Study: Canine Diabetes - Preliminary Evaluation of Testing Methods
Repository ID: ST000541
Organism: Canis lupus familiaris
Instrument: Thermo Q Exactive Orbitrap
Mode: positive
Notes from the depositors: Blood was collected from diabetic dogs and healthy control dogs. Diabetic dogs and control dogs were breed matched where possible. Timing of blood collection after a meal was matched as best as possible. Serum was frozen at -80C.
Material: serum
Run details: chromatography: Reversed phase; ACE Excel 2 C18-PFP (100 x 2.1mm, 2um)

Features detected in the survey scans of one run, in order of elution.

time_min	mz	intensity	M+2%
6.98	181.0831	3.0e5	-
6.98	141.0908	2.9e5	-
6.99	160.0965	3.7e5	-
6.99	178.1223	4.3e5	-
6.99	201.0686	2.2e5	-
6.99	231.1697	2.1e5	-
7.00	242.1744	4.1e5	-
7.00	281.1126	3.2e5	-
7.00	82.0221	3.6e5	-
7.01	99.0138	2.8e5	-
7.02	89.5067	9.3e5	-
7.02	134.0444	1.9e5	-
7.02	183.0624	2.0e5	-
7.03	312.1292	5.4e5	-
7.04	216.1589	8.1e5	-
7.04	134.0360	5.7e5	-
7.04	111.0436	2.4e5	-
7.04	248.1307	4.0e5	-
7.04	129.0546	3.3e5	-
7.05	139.0514	4.0e5	-
7.06	284.2060	1.2e6	-
7.06	238.1431	2.2e5	-
7.07	154.0334	7.5e5	-
7.07	145.0282	7.6e5	-
7.07	107.0487	3.8e5	-
7.07	232.0575	2.8e5	-
7.08	244.1537	9.2e5	-
7.08	272.1849	2.0e5	-
7.08	113.0596	6.3e5	-
7.08	126.0386	2.6e5	-
7.09	140.5518	1.1e6	-
7.09	142.0860	1.0e6	-
7.09	240.1589	6.3e5	-
7.09	182.0787	3.2e5	-
7.09	254.1379	2.4e5	-
7.09	72.0808	2.3e5	-
7.09	149.5571	1.8e5	-
7.10	116.0163	7.3e5	5
7.11	356.1330	1.9e5	-
7.11	82.0221	3.9e5	-
7.11	217.1541	2.3e5	-
7.12	172.0964	7.2e5	-
7.12	194.0784	6.9e5	-
7.13	230.1382	1.1e6	-
7.13	161.0628	6.6e5	8
7.13	178.0893	6.7e5	5
7.16	302.1954	2.8e5	-
7.17	88.0232	2.3e5	-
7.17	275.1094	3.9e5	-
7.17	270.1541	2.4e5	-
7.17	253.1274	1.9e5	-
7.18	82.0221	4.0e5	-
7.18	208.1327	4.1e5	-
7.18	236.0945	3.1e5	-
7.19	231.1698	8.0e5	-
7.20	247.1282	5.9e5	-
7.21	92.5222	5.6e5	-
7.22	216.1590	3.8e5	-
7.22	88.0232	2.3e5	-
7.22	203.0908	2.1e5	-
7.23	143.0700	5.3e5	-
7.23	181.0831	3.2e5	-
7.23	141.0907	3.1e5	-
7.23	89.5067	9.5e5	-
7.24	242.1744	3.3e5	-
7.25	298.0049	5.7e5	6
7.26	195.0624	3.0e5	-
7.26	230.1383	2.4e5	-
7.26	147.0438	1.2e6	-
7.26	361.1109	1.1e6	-
7.26	111.0803	1.0e6	-
7.26	207.0871	9.4e5	-
7.26	135.5359	8.1e5	-
7.26	192.0684	4.6e5	-
7.26	126.5307	3.0e5	-
7.26	173.0806	2.2e5	-
7.27	226.1432	2.7e5	-
7.28	112.1119	2.5e5	-
7.29	346.2214	1.8e5	-
7.30	244.1537	1.4e6	-
7.30	89.5067	1.0e6	-
7.30	146.9801	2.7e5	-
7.30	102.0609	1.9e5	-
7.31	145.0349	1.3e6	-
7.31	328.2320	6.5e5	-
7.31	161.0644	5.8e5	-
7.33	223.0935	2.1e5	-
7.34	88.0232	2.4e5	-
7.34	192.1378	5.6e5	-
7.34	89.5066	9.8e5	-
7.35	99.0138	2.9e5	-
7.35	232.1537	9.3e5	-
7.36	225.1092	1.9e5	-
7.37	127.0388	5.3e5	-
7.37	132.0805	1.9e5	-
7.38	178.0858	5.9e5	-
7.38	242.1475	4.7e5	-
7.38	258.1093	2.1e5	-
7.38	88.0232	2.2e5	-
7.38	240.1587	4.2e5	-
